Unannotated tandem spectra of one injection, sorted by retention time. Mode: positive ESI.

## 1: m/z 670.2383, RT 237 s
vs [over 70%]:
203.052
s [30 to 70%]:
493.183
m [10 to 30%]:
629.256, 511.194, 449.193, 425.198, 161.060
w [up to 10%]:
630.258, 622.031, 611.246, 588.182, 587.180, 569.172, 545.175, 544.188, 543.192, 526.182, 525.180, 512.197, 494.186, 483.166, 471.202, 450.196, 427.211, 426.201, 415.171, 409.198, 397.202, 397.166, 375.179, 367.189, 219.017, 204.056, 158.996, 145.049, 127.039

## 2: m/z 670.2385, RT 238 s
vs [over 70%]:
203.052
s [30 to 70%]:
622.030, 493.183, 345.151
m [10 to 30%]:
629.257, 623.032, 511.196, 449.193, 425.194
w [up to 10%]:
630.257, 612.259, 611.247, 540.015, 525.185, 494.185, 471.197, 467.200, 450.195, 426.198, 419.187, 415.172, 409.195, 393.162, 376.184, 375.181, 367.188, 353.171, 346.156, 339.190, 297.142, 249.095, 215.109, 204.055, 183.150, 161.058, 107.086

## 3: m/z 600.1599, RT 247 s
vs [over 70%]:
331.100
s [30 to 70%]:
483.112, 273.076
m [10 to 30%]:
457.112, 347.046, 332.100, 329.032, 326.996, 311.022, 295.058, 274.078, 255.065, 147.045
w [up to 10%]:
491.086, 484.115, 473.076, 455.061, 446.108, 389.052, 381.004, 369.006, 365.049, 337.052, 310.067, 301.049, 289.060, 288.057, 287.057, 207.063, 201.004, 195.028, 185.014, 175.038, 153.020, 145.047, 85.028

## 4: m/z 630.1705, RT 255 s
vs [over 70%]:
303.086
s [30 to 70%]:
331.099
m [10 to 30%]:
483.111, 476.114, 359.042, 341.033, 325.071, 304.089, 153.018
w [up to 10%]:
521.096, 504.089, 503.088, 487.118, 484.113, 477.117, 419.066, 413.122, 401.053, 395.066, 378.058, 377.054, 360.049, 345.094, 337.053, 332.105, 328.049, 305.089, 219.023, 201.005, 195.030, 179.032, 177.054, 151.074, 129.055, 85.028, 71.049

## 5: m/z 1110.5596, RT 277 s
vs [over 70%]:
1110.559
w [up to 10%]:
1052.924, 440.351, 439.356, 421.349, 219.170, 163.057, 120.085

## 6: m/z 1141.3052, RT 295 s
vs [over 70%]:
345.097
m [10 to 30%]:
795.228, 777.229, 346.100
w [up to 10%]:
796.237, 778.222, 759.214, 633.178, 589.194, 347.103

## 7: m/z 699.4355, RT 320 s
vs [over 70%]:
387.205, 369.195
m [10 to 30%]:
699.435, 388.209, 370.198
w [up to 10%]:
389.210, 375.212, 373.188, 371.199, 352.188, 351.185, 333.175, 287.117, 269.106, 251.095

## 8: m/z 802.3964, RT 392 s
vs [over 70%]:
556.303, 337.274
s [30 to 70%]:
557.307
m [10 to 30%]:
604.326, 586.314, 538.293, 338.278, 188.090, 152.071
w [up to 10%]:
802.398, 784.391, 767.390, 766.381, 748.367, 622.339, 606.335, 605.331, 587.317, 568.307, 558.304, 539.297, 478.295, 460.281, 368.153, 350.146, 339.282, 294.074, 276.064, 250.046, 220.035, 206.106, 170.081, 153.073, 140.070, 134.060, 122.058

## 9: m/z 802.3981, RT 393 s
vs [over 70%]:
556.304, 337.274
s [30 to 70%]:
557.306
m [10 to 30%]:
586.313, 538.294, 338.277, 220.037, 152.070, 140.070
w [up to 10%]:
802.397, 784.391, 767.379, 766.380, 640.341, 622.337, 605.325, 604.326, 587.316, 569.310, 568.302, 558.308, 539.296, 478.290, 460.280, 368.159, 350.144, 339.276, 337.224, 294.069, 276.064, 206.102, 188.093, 170.082, 134.060, 124.077, 122.060

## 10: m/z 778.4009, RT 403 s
vs [over 70%]:
532.305, 313.273
m [10 to 30%]:
562.312, 533.310, 514.296, 314.279, 220.037, 152.071
w [up to 10%]:
760.385, 580.325, 515.295, 454.289, 368.161, 294.072, 140.068, 122.059

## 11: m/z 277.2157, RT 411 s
vs [over 70%]:
184.073
s [30 to 70%]:
162.946, 136.931, 104.108
m [10 to 30%]:
210.969, 198.966, 192.955, 180.957, 166.062, 154.941, 135.924, 124.999, 118.920, 112.991
w [up to 10%]:
241.103, 240.099, 236.986, 228.978, 226.017, 219.177, 216.981, 181.025, 172.951, 163.951, 163.015, 139.032, 131.002, 130.027, 113.995, 93.068, 86.097, 81.067

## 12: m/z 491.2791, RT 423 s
vs [over 70%]:
184.073
m [10 to 30%]:
104.107
w [up to 10%]:
478.328, 313.273, 258.109, 124.999, 86.097

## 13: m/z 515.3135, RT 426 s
vs [over 70%]:
459.248
s [30 to 70%]:
104.107
m [10 to 30%]:
460.250, 313.274, 146.981
w [up to 10%]:
515.311, 485.778, 478.335, 478.261, 461.258, 416.218, 415.222, 314.284, 283.259, 184.071, 180.960, 176.992, 162.945, 125.001, 105.110, 86.095

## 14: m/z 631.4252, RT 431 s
vs [over 70%]:
335.189
s [30 to 70%]:
353.200, 317.179
m [10 to 30%]:
354.203, 336.194
w [up to 10%]:
596.410, 595.404, 355.209, 341.208, 337.191, 334.147, 333.150, 321.169, 318.180

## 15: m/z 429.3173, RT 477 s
vs [over 70%]:
429.318
m [10 to 30%]:
311.291
w [up to 10%]:
324.325

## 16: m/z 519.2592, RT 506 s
vs [over 70%]:
519.263
m [10 to 30%]:
184.071
w [up to 10%]:
517.365, 307.106, 251.047, 135.003

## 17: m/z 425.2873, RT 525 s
vs [over 70%]:
425.288
w [up to 10%]:
123.041

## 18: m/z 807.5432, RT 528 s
vs [over 70%]:
807.543

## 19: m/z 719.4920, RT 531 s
vs [over 70%]:
719.492
w [up to 10%]:
717.467, 716.961, 716.456, 716.366, 399.210, 184.072

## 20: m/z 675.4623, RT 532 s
vs [over 70%]:
675.466
w [up to 10%]:
200.954

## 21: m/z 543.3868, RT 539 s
vs [over 70%]:
543.385
m [10 to 30%]:
541.536, 540.530, 311.296, 257.265, 256.263
w [up to 10%]:
312.298, 284.295, 283.260

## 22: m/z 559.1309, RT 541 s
vs [over 70%]:
559.130
w [up to 10%]:
358.072, 357.063, 356.067, 301.062, 287.002, 285.004, 225.040, 224.062, 223.063

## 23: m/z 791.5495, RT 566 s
vs [over 70%]:
791.554
m [10 to 30%]:
184.072
w [up to 10%]:
788.907, 606.558, 605.554

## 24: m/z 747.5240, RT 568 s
vs [over 70%]:
747.522
m [10 to 30%]:
184.074
w [up to 10%]:
744.843

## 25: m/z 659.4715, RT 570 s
vs [over 70%]:
659.471
w [up to 10%]:
136.060

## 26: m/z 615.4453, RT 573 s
vs [over 70%]:
615.449
w [up to 10%]:
540.006, 90.977

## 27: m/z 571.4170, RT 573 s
vs [over 70%]:
571.419
w [up to 10%]:
569.571, 568.566, 312.329, 311.294, 285.301, 284.294, 184.885

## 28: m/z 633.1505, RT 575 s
vs [over 70%]:
633.151
w [up to 10%]:
373.098, 372.095, 371.099, 361.026, 360.029, 359.032, 358.066, 357.068, 356.070, 355.070, 301.055, 300.062, 299.062, 287.008, 285.007, 283.054, 282.051, 281.045, 266.998, 225.057, 224.066, 223.062, 209.028, 184.890

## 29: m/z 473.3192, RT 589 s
vs [over 70%]:
361.194
s [30 to 70%]:
305.131
m [10 to 30%]:
362.194, 306.133, 249.067, 184.890
w [up to 10%]:
418.257, 417.251, 363.203, 363.167, 305.100, 284.812, 162.908

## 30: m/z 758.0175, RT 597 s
vs [over 70%]:
758.022, 184.072
w [up to 10%]:
307.276, 284.812

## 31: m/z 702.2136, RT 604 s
vs [over 70%]:
355.070
s [30 to 70%]:
371.101, 359.026, 299.060, 223.063
m [10 to 30%]:
429.087, 372.103, 357.068, 356.070, 341.021, 285.009, 281.052, 266.998
w [up to 10%]:
699.454, 445.115, 431.092, 430.092, 373.090, 361.027, 360.026, 344.990, 342.016, 301.063, 300.066, 297.084, 286.010, 282.056, 268.979, 267.998, 265.251, 225.045, 224.068, 207.033, 149.044, 147.066, 73.047

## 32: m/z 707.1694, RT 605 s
vs [over 70%]:
707.169
w [up to 10%]:
431.090, 373.101, 361.032, 360.029, 359.025, 357.069, 356.062, 355.069, 343.001, 299.064, 286.002, 281.050, 266.999, 226.061, 225.061, 224.068, 223.064, 73.046

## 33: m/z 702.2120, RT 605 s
vs [over 70%]:
355.070
s [30 to 70%]:
359.032, 356.067, 299.063, 285.008, 223.062
m [10 to 30%]:
445.118, 430.094, 429.097, 372.102, 371.101, 360.029, 357.069, 341.019, 301.059, 300.062, 283.056, 281.048, 267.003, 227.125, 225.047, 167.053, 149.048
w [up to 10%]:
602.524, 431.088

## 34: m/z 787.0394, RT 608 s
vs [over 70%]:
787.040, 184.073
m [10 to 30%]:
284.814
w [up to 10%]:
342.772, 207.998, 190.901

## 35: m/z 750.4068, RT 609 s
vs [over 70%]:
709.380
s [30 to 70%]:
711.385, 710.382
m [10 to 30%]:
712.389
w [up to 10%]:
713.390, 693.346, 441.298, 413.266, 284.813, 190.901, 184.074

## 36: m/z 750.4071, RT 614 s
vs [over 70%]:
709.380
s [30 to 70%]:
711.379, 710.382
m [10 to 30%]:
712.386
w [up to 10%]:
713.382, 695.347, 693.351, 653.329, 342.771, 284.812, 190.902, 184.893

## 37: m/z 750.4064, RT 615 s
vs [over 70%]:
709.381
s [30 to 70%]:
711.382, 710.385
m [10 to 30%]:
712.383
w [up to 10%]:
713.380, 695.353, 694.362, 693.343, 284.817

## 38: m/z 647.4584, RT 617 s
vs [over 70%]:
647.461
m [10 to 30%]:
441.293, 347.176
w [up to 10%]:
591.393, 443.299, 442.297, 386.232, 385.230, 291.116, 217.037, 189.165, 184.890

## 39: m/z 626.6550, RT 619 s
vs [over 70%]:
624.033, 623.031
m [10 to 30%]:
625.039, 541.009
w [up to 10%]:
623.370, 622.021, 560.023, 559.023, 542.007, 540.006, 478.991, 477.985, 477.002, 457.990, 456.999, 455.996, 416.978, 415.968, 414.983, 413.978, 395.978, 394.973, 393.969, 353.957, 349.965, 332.957, 331.952, 311.949, 291.936, 290.927, 288.939, 269.935, 190.901

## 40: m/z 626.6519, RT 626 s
vs [over 70%]:
624.032, 623.033
m [10 to 30%]:
541.008
w [up to 10%]:
625.036, 622.953, 622.032, 560.022, 559.018, 543.008, 542.004, 540.009, 479.992, 478.989, 477.992, 476.997, 475.993, 457.993, 456.991, 455.990, 415.978, 414.984, 395.967, 394.975, 393.970, 373.968, 355.074, 353.974, 351.964, 332.961, 331.952, 291.939, 289.942, 269.934, 191.903, 190.902, 184.890

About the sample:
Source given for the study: food metagenome
Mass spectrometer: maXis
This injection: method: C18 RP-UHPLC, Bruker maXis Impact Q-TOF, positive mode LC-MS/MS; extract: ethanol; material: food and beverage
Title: Global Foodomics dataset 3500
Accession: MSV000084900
